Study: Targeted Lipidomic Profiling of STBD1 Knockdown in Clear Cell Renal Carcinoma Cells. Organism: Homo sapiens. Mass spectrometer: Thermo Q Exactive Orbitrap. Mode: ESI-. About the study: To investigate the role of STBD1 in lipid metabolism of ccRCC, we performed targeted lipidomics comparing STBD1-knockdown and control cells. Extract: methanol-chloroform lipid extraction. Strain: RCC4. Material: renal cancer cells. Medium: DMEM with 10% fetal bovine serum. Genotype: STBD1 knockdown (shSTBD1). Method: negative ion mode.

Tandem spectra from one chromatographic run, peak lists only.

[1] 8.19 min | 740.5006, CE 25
690.508 0.161, 688.550 0.074, 469.261 0.032, 451.246 0.023, 377.211 0.028, 288.293 1.000, 255.233 0.292, 241.217 0.368, 227.201 0.294, 168.043 0.021, 152.995 0.074

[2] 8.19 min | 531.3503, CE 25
531.348 1.000, 487.359 0.122, 457.347 0.140, 278.826 0.121, 162.893 0.225, 116.995 0.129, 115.919 0.180, 100.932 0.119, 100.925 0.117, 99.924 0.238

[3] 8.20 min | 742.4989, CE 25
692.515 0.194, 690.504 0.544, 566.415 0.101, 295.230 0.120, 290.299 0.195, 289.296 0.447, 288.292 0.382, 256.237 0.133, 255.233 0.775, 242.221 0.131, 241.218 0.120, 228.205 0.145, 227.201 1.000, 95.098 0.081, 84.003 0.074

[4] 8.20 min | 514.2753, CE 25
514.275 0.510, 488.298 0.202, 485.272 0.163, 295.109 0.103, 273.908 0.105, 145.931 0.184, 116.927 1.000, 115.919 0.262, 99.924 0.418, 81.041 0.096

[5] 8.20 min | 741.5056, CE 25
691.507 0.307, 289.296 0.854, 288.292 1.000, 256.236 0.217, 255.232 0.293, 242.220 0.206, 241.217 0.287, 228.204 0.177, 227.201 0.325, 171.005 0.067, 152.995 0.089, 139.945 0.064

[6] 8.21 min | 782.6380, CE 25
722.616 1.000, 168.042 0.195, 78.958 0.055

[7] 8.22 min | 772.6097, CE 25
722.617 1.000, 168.042 0.154, 78.957 0.033

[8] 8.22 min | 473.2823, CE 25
473.282 1.000, 463.795 0.020, 381.775 0.019, 361.370 0.022, 217.803 0.019

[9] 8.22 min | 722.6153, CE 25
722.617 1.000, 572.679 0.008, 554.748 0.009, 489.965 0.008, 477.052 0.008, 402.890 0.007, 168.042 0.333, 78.957 0.095

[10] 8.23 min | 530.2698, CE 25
336.381 1.000, 120.916 0.910, 115.919 0.888, 78.095 0.842

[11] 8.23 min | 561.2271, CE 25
529.238 1.000, 515.519 0.759, 197.020 0.234, 149.470 0.216

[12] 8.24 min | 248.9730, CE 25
248.973 1.000, 112.984 0.005
